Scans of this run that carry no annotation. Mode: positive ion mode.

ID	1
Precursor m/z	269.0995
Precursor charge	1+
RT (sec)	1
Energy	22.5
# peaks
  [116.1432, 4]
  [133.9378, 1]
  [211.0789, 1]
  [214.1009, 1]
  [241.0667, 1]
  [251.2014, 1]
  [269.0992, 100]

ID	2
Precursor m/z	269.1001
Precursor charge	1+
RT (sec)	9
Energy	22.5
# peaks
  [103.0328, 1]
  [116.1432, 4]
  [241.0680, 1]
  [251.2003, 1]
  [269.0992, 100]

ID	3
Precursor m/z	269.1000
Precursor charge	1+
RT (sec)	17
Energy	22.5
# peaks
  [116.1431, 5]
  [241.0676, 1]
  [251.2011, 1]
  [263.9745, 1]
  [269.0990, 100]

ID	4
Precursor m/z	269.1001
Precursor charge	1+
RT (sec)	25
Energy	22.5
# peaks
  [54.9836, 1]
  [116.1435, 5]
  [127.9937, 1]
  [133.1791, 1]
  [251.2009, 2]
  [269.0992, 100]

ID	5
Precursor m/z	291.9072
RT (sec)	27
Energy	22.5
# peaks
  [250.8803, 28]
  [268.8908, 100]

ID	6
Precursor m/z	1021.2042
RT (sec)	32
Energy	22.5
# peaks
  [415.2499, 64]
  [441.2685, 85]
  [458.2946, 78]
  [485.2983, 99]
  [503.3075, 98]
  [573.3419, 93]
  [608.3753, 77]
  [655.7942, 85]
  [678.4223, 84]
  [854.5262, 89]
  [861.5408, 87]
  [987.6163, 98]
  [1004.6173, 100]

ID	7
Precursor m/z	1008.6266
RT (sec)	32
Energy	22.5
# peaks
  [414.4672, 67]
  [415.2553, 92]
  [441.2734, 69]
  [458.2979, 68]
  [485.2944, 80]
  [502.3203, 67]
  [503.3131, 76]
  [529.3152, 86]
  [573.3463, 74]
  [616.7678, 61]
  [635.3878, 77]
  [676.3983, 67]
  [742.1779, 61]
  [855.5277, 65]
  [872.5411, 100]
  [916.5794, 80]
  [943.5825, 68]

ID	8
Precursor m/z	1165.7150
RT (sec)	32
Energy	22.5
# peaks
  [441.2666, 60]
  [442.2738, 75]
  [443.2872, 55]
  [529.3250, 78]
  [573.3534, 64]
  [630.7938, 80]
  [661.4077, 90]
  [766.4839, 75]
  [768.4913, 59]
  [872.5441, 92]
  [898.5505, 97]
  [986.6085, 70]
  [1028.2418, 71]
  [1075.6636, 71]
  [1118.6849, 100]
  [1163.7092, 75]

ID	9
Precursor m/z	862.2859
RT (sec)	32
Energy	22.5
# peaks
  [415.2532, 83]
  [441.2688, 78]
  [459.2807, 100]
  [487.3087, 56]
  [502.3239, 53]
  [503.3125, 67]
  [529.3202, 50]
  [547.3279, 46]
  [573.3481, 63]
  [590.3824, 50]
  [591.3633, 57]
  [608.3888, 72]
  [612.3738, 47]
  [617.3802, 44]
  [634.3929, 67]
  [635.3877, 69]
  [656.5468, 42]
  [679.4099, 92]
  [694.4241, 78]
  [740.4652, 63]
  [767.4685, 75]
  [810.5072, 50]
  [811.5012, 68]
  [828.5153, 81]
  [854.5256, 48]
  [855.5213, 96]

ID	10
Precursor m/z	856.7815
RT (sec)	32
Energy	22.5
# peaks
  [415.2574, 39]
  [441.2721, 100]
  [459.2793, 30]
  [485.2963, 41]
  [503.3091, 42]
  [547.3348, 39]
  [635.3963, 26]
  [678.4301, 36]
  [696.4427, 38]
  [722.4526, 35]
  [723.4472, 38]
  [740.4675, 62]
  [749.4575, 28]
  [767.4680, 36]
  [784.4868, 71]
  [810.5047, 33]
  [811.4934, 37]
  [828.5215, 40]
  [854.5277, 64]

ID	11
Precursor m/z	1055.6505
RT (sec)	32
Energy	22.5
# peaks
  [414.2707, 26]
  [415.2552, 27]
  [441.2704, 49]
  [458.2977, 25]
  [503.3118, 25]
  [546.3407, 43]
  [606.3618, 25]
  [635.3970, 37]
  [664.6717, 30]
  [722.4486, 43]
  [766.4774, 31]
  [811.5022, 25]
  [855.5276, 25]
  [898.5575, 33]
  [901.5508, 37]
  [960.5948, 38]
  [961.6152, 35]
  [986.6048, 33]
  [1000.8161, 27]
  [1004.6211, 100]
  [1017.6335, 45]
  [1030.6310, 85]
  [1053.6497, 32]

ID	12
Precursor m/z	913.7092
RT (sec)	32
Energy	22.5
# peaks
  [414.2699, 23]
  [441.2701, 100]
  [458.2994, 21]
  [459.2837, 27]
  [503.3087, 29]
  [573.3593, 22]
  [620.7082, 23]
  [635.3861, 31]
  [679.4261, 25]
  [705.4353, 24]
  [723.4460, 22]
  [740.4594, 23]
  [810.5045, 28]
  [811.5070, 38]
  [828.5173, 29]
  [855.5315, 29]
  [872.5428, 36]
  [898.5529, 27]

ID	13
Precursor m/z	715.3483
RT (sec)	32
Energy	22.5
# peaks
  [415.2547, 100]
  [432.2791, 24]
  [435.5223, 21]
  [441.2704, 33]
  [459.2821, 34]
  [485.2986, 23]
  [503.3081, 69]
  [547.3372, 76]
  [591.3604, 66]
  [608.3853, 27]
  [635.3870, 42]
  [661.1651, 24]
  [679.4161, 39]
  [680.4156, 24]
  [696.4423, 34]
  [700.4307, 22]

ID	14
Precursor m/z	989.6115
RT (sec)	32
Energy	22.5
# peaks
  [414.2693, 39]
  [415.2545, 63]
  [441.2704, 76]
  [485.2998, 85]
  [503.3117, 68]
  [573.3507, 69]
  [591.3676, 39]
  [678.4290, 38]
  [722.4518, 76]
  [810.5054, 37]
  [811.5002, 62]
  [855.5256, 61]
  [872.5355, 35]
  [899.5587, 37]
  [916.5726, 75]
  [942.5866, 86]
  [943.5796, 40]
  [960.6023, 34]
  [987.6091, 36]
  [989.6056, 100]

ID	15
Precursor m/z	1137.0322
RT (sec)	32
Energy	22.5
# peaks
  [414.2700, 42]
  [415.2579, 35]
  [441.2722, 100]
  [458.2979, 42]
  [485.2977, 34]
  [529.3259, 75]
  [546.3502, 35]
  [573.3506, 40]
  [661.4016, 35]
  [678.4354, 76]
  [722.4521, 34]
  [767.4834, 34]
  [810.5065, 44]
  [898.5534, 43]
  [899.5604, 37]
  [916.5704, 34]
  [942.5932, 82]
  [943.5892, 40]
  [1030.6461, 37]
  [1074.6666, 70]
  [1075.6608, 74]
  [1092.6680, 93]
  [1118.6969, 35]

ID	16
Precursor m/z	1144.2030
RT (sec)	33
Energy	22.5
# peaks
  [414.2690, 26]
  [441.2697, 77]
  [458.2931, 27]
  [485.2958, 56]
  [573.3497, 31]
  [634.3978, 29]
  [828.5133, 58]
  [837.5045, 27]
  [898.5622, 27]
  [899.5482, 29]
  [916.5728, 26]
  [943.5769, 49]
  [960.5956, 26]
  [986.6064, 63]
  [987.6037, 51]
  [1030.6420, 56]
  [1031.6398, 29]
  [1074.6609, 63]
  [1075.6628, 49]
  [1119.6857, 31]
  [1136.7006, 73]
  [1144.1902, 100]

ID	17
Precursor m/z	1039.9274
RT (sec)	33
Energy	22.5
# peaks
  [441.2703, 68]
  [459.2830, 39]
  [485.2979, 29]
  [502.3278, 32]
  [520.3336, 31]
  [529.3229, 41]
  [536.2266, 25]
  [546.3486, 52]
  [547.3402, 35]
  [591.3715, 30]
  [617.3788, 46]
  [634.3942, 43]
  [678.4241, 33]
  [723.4426, 36]
  [767.4751, 52]
  [855.5352, 53]
  [872.5477, 49]
  [894.3046, 38]
  [899.5589, 46]
  [960.5898, 41]
  [1004.6255, 100]
  [1030.6473, 58]

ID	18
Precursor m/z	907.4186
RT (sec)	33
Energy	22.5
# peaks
  [414.2701, 55]
  [415.2556, 77]
  [441.2682, 100]
  [458.2982, 63]
  [459.2855, 76]
  [485.2947, 53]
  [503.3081, 87]
  [547.3374, 56]
  [678.4303, 53]
  [679.4182, 74]
  [696.4366, 56]
  [722.4560, 73]
  [723.4443, 55]
  [740.4667, 63]
  [767.4747, 68]
  [784.4883, 52]
  [810.5110, 68]
  [811.5035, 58]
  [854.5342, 59]
  [872.5408, 60]
  [898.5544, 58]
  [899.5550, 76]

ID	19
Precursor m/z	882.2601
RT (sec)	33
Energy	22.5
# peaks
  [414.2686, 32]
  [415.2539, 100]
  [441.2699, 83]
  [459.2809, 59]
  [485.2943, 64]
  [503.3122, 61]
  [529.3259, 56]
  [588.7668, 71]
  [590.3707, 35]
  [591.3652, 61]
  [635.3943, 29]
  [679.4152, 52]
  [723.4443, 33]
  [740.4644, 27]
  [784.4894, 27]
  [810.5048, 35]
  [811.5017, 64]
  [828.5182, 58]
  [855.5292, 57]
  [872.5425, 62]

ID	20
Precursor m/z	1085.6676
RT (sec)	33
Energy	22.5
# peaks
  [414.2680, 44]
  [415.2543, 46]
  [441.2689, 100]
  [459.2836, 64]
  [485.2966, 78]
  [529.3251, 48]
  [546.3465, 52]
  [573.3497, 58]
  [635.3887, 46]
  [678.4324, 44]
  [722.4561, 56]
  [854.5316, 58]
  [855.5297, 44]
  [872.5448, 54]
  [942.5869, 49]
  [986.6158, 57]
  [1004.6237, 61]
  [1030.6427, 57]
  [1031.6375, 46]
  [1048.6481, 54]
  [1075.6639, 50]
  [1085.6722, 77]

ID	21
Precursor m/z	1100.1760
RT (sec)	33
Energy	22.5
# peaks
  [414.2701, 58]
  [415.2555, 62]
  [441.2685, 89]
  [458.2956, 57]
  [485.2983, 75]
  [617.3756, 59]
  [766.4761, 58]
  [810.5066, 65]
  [811.4934, 59]
  [855.5225, 58]
  [872.5461, 56]
  [898.5574, 71]
  [899.5563, 71]
  [916.5746, 65]
  [942.5835, 71]
  [960.5992, 65]
  [986.6064, 93]
  [1030.6409, 72]
  [1048.6488, 68]
  [1075.6570, 72]
  [1092.6718, 100]
  [1100.1785, 80]

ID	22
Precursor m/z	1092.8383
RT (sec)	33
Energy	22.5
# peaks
  [414.2704, 67]
  [415.2550, 46]
  [441.2708, 100]
  [458.2978, 52]
  [485.2972, 57]
  [529.3235, 59]
  [696.4413, 48]
  [767.4681, 46]
  [810.5119, 47]
  [898.5635, 45]
  [942.5876, 54]
  [986.6074, 52]
  [1004.6177, 43]
  [1030.6401, 68]
  [1048.6560, 50]
  [1074.6627, 52]
  [1075.6600, 63]
  [1092.8472, 55]

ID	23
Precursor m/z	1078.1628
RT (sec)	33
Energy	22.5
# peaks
  [414.2708, 61]
  [441.2695, 100]
  [458.2984, 54]
  [485.2954, 57]
  [529.3223, 82]
  [617.3766, 53]
  [661.4055, 52]
  [810.5067, 69]
  [811.5006, 66]
  [855.5253, 54]
  [899.5522, 70]
  [943.5803, 54]
  [960.6011, 76]
  [986.6066, 52]
  [1004.6168, 54]
  [1030.6372, 66]
  [1031.6359, 77]
  [1048.6530, 60]
  [1074.6680, 59]
  [1075.6648, 67]
  [1078.1572, 63]

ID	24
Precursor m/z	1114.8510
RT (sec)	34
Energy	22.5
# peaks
  [414.2714, 66]
  [441.2700, 100]
  [458.2987, 48]
  [485.2966, 61]
  [529.3254, 59]
  [617.3795, 57]
  [634.4023, 53]
  [767.4691, 52]
  [854.5417, 60]
  [855.5302, 49]
  [898.5620, 66]
  [899.5554, 50]
  [942.5887, 71]
  [960.5899, 54]
  [986.6102, 64]
  [987.6084, 52]
  [1004.6174, 50]
  [1030.6392, 49]
  [1074.6587, 50]
  [1075.6573, 50]
  [1092.6733, 56]

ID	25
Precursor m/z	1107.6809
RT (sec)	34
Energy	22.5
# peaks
  [414.2724, 88]
  [415.2606, 64]
  [441.2691, 100]
  [458.2991, 87]
  [485.2999, 68]
  [502.3233, 60]
  [529.3258, 82]
  [590.3818, 61]
  [617.3781, 59]
  [634.4054, 60]
  [705.4330, 61]
  [723.4506, 70]
  [810.5135, 63]
  [854.5372, 61]
  [916.5720, 62]
  [942.5835, 65]
  [943.5765, 92]
  [960.5967, 64]
  [986.6218, 70]
  [1048.6465, 67]
  [1074.6617, 63]
  [1092.6848, 65]
  [1107.6888, 80]

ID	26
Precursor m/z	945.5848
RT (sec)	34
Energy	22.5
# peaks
  [414.2697, 65]
  [415.2515, 60]
  [441.2698, 100]
  [459.2847, 57]
  [485.2936, 60]
  [529.3214, 59]
  [547.3365, 44]
  [635.3904, 46]
  [678.4290, 55]
  [722.4554, 60]
  [784.4901, 55]
  [810.5029, 69]
  [811.4999, 52]
  [854.5366, 56]
  [855.5217, 48]
  [872.5439, 45]
  [898.5615, 49]
  [899.5503, 58]
  [916.5655, 58]
  [942.5868, 45]
  [943.5762, 48]

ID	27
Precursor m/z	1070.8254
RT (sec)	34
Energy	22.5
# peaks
  [415.2553, 59]
  [441.2675, 100]
  [485.2947, 81]
  [502.3230, 56]
  [546.3508, 53]
  [573.3493, 68]
  [590.3743, 65]
  [678.4286, 65]
  [722.4556, 52]
  [766.4845, 65]
  [810.5144, 61]
  [854.5363, 54]
  [898.5548, 60]
  [899.5554, 52]
  [942.5815, 57]
  [943.5850, 56]
  [960.5955, 51]
  [1004.6218, 58]
  [1048.6432, 71]

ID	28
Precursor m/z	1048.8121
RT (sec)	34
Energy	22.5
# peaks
  [415.2550, 54]
  [441.2701, 100]
  [458.2953, 40]
  [485.2975, 66]
  [529.3256, 54]
  [573.3458, 52]
  [617.3785, 54]
  [661.4042, 41]
  [766.4813, 42]
  [810.5112, 55]
  [811.5026, 46]
  [854.5353, 53]
  [898.5604, 59]
  [942.5879, 64]
  [943.5836, 41]
  [960.5940, 51]
  [986.6129, 54]
  [987.6030, 45]
  [1004.6237, 58]
  [1030.6334, 55]

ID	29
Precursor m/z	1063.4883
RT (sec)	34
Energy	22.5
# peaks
  [414.2700, 51]
  [441.2690, 83]
  [458.2979, 56]
  [459.2841, 47]
  [485.2964, 80]
  [573.3500, 52]
  [590.3817, 46]
  [617.3802, 47]
  [678.4311, 58]
  [722.4548, 47]
  [766.4801, 59]
  [810.5135, 54]
  [854.5338, 47]
  [898.5556, 52]
  [942.5845, 60]
  [943.5790, 59]
  [987.6122, 58]
  [1004.6188, 50]
  [1030.6426, 53]
  [1031.6368, 47]
  [1048.6439, 59]
  [1063.4973, 100]

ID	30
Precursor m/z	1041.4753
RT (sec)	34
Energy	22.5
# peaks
  [414.2699, 57]
  [415.2562, 53]
  [441.2687, 100]
  [458.2988, 66]
  [485.2972, 63]
  [503.3083, 51]
  [529.3248, 63]
  [546.3496, 51]
  [590.3777, 53]
  [678.4283, 57]
  [767.4719, 49]
  [810.5049, 73]
  [811.4965, 55]
  [828.5225, 63]
  [899.5513, 50]
  [916.5745, 60]
  [942.5833, 87]
  [943.5765, 66]
  [960.6002, 59]
  [987.6051, 72]
  [1004.6259, 60]
  [1030.6367, 66]
  [1041.4642, 96]

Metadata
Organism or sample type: Homo sapiens
MS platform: Thermo Q Exactive Orbitrap
Strain: HepG2
Method: Reversed phase; Acquity CSH C18 (100 x 2.1mm, 1.7um)
Material: HepG2 cells
Time: 24 h
Treatment: desaturase inhibitor
Project: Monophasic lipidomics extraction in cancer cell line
